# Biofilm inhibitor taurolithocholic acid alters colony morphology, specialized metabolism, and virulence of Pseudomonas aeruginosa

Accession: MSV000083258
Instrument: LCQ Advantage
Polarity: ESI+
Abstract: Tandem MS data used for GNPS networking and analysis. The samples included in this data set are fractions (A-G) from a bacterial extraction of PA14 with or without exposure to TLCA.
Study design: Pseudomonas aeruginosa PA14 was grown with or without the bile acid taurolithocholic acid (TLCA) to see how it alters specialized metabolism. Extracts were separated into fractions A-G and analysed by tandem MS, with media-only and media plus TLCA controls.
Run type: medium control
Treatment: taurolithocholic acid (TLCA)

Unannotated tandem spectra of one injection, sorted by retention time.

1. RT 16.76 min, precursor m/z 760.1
#peak_mz | Rel. Int. [%]
266.9 | 10
281.0 | 24
281.9 | 13
282.7 | 18
298.5 | 100
299.5 | 54
300.5 | 22
358.5 | 31
414.8 | 16
428.7 | 24
429.8 | 34
502.8 | 17
503.7 | 39
504.9 | 16

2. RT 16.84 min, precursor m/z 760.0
#peak_mz | Rel. Int. [%]
281.1 | 17
282.8 | 11
298.4 | 100
299.6 | 51
300.6 | 20
312.6 | 19
313.5 | 10
354.9 | 12
358.2 | 18
428.8 | 31
429.9 | 26
502.8 | 31
503.7 | 44
504.7 | 19

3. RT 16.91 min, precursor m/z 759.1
#peak_mz | Rel. Int. [%]
267.0 | 12
280.9 | 18
282.4 | 13
296.9 | 9
298.5 | 100
299.5 | 17
312.4 | 18
358.1 | 8
358.7 | 25
414.8 | 7
428.8 | 35
429.8 | 13
502.8 | 64
503.8 | 11

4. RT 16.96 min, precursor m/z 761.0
#peak_mz | Rel. Int. [%]
282.3 | 19
297.1 | 20
298.6 | 100
299.7 | 35
300.6 | 40
314.6 | 16
358.5 | 35
360.6 | 16
416.8 | 20
429.0 | 23
430.8 | 37
502.7 | 22
503.9 | 28
504.9 | 53

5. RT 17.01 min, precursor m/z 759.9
#peak_mz | Rel. Int. [%]
266.8 | 10
280.9 | 21
282.0 | 15
298.5 | 100
299.5 | 36
312.7 | 27
358.4 | 28
359.5 | 12
373.6 | 9
428.8 | 25
429.8 | 41
502.8 | 18
503.7 | 46
504.9 | 9

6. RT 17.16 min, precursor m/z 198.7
#peak_mz | Rel. Int. [%]
135.7 | 9
158.6 | 7
163.1 | 6
166.0 | 20
166.7 | 100
180.0 | 9
184.0 | 31

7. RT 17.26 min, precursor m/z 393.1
#peak_mz | Rel. Int. [%]
112.7 | 5
113.7 | 5
149.0 | 100
150.0 | 48
151.0 | 6
166.8 | 48
167.8 | 31
168.7 | 7
180.5 | 8
260.6 | 25
261.5 | 17
278.8 | 35
279.7 | 92
280.8 | 10

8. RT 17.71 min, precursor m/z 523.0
#peak_mz | Rel. Int. [%]
286.6 | 24
297.4 | 23
355.6 | 36
365.0 | 19
377.8 | 14
395.1 | 26
396.1 | 80
397.1 | 36
409.7 | 100
417.8 | 11
483.4 | 15
487.6 | 31
505.1 | 13
506.7 | 31

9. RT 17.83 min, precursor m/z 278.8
#peak_mz | Rel. Int. [%]
95.0 | 12
114.7 | 7
148.9 | 72
163.1 | 8
166.7 | 27
180.9 | 22
198.6 | 18
204.4 | 100
216.3 | 21
222.5 | 8
264.9 | 20
275.7 | 9

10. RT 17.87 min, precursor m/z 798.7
#peak_mz | Rel. Int. [%]
357.0 | 100
636.0 | 87
642.1 | 5
703.9 | 19
762.6 | 77
779.2 | 53
780.8 | 13

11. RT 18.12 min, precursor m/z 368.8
#peak_mz | Rel. Int. [%]
190.8 | 33
226.9 | 42
256.6 | 30
279.0 | 27
324.3 | 100
336.8 | 25
337.6 | 27
338.5 | 10
340.7 | 25

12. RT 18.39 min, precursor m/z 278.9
#peak_mz | Rel. Int. [%]
137.5 | 5
148.9 | 95
159.0 | 9
166.9 | 36
204.5 | 100
219.1 | 14
246.5 | 10
260.7 | 34
264.5 | 13
266.1 | 10
268.0 | 8
278.8 | 22
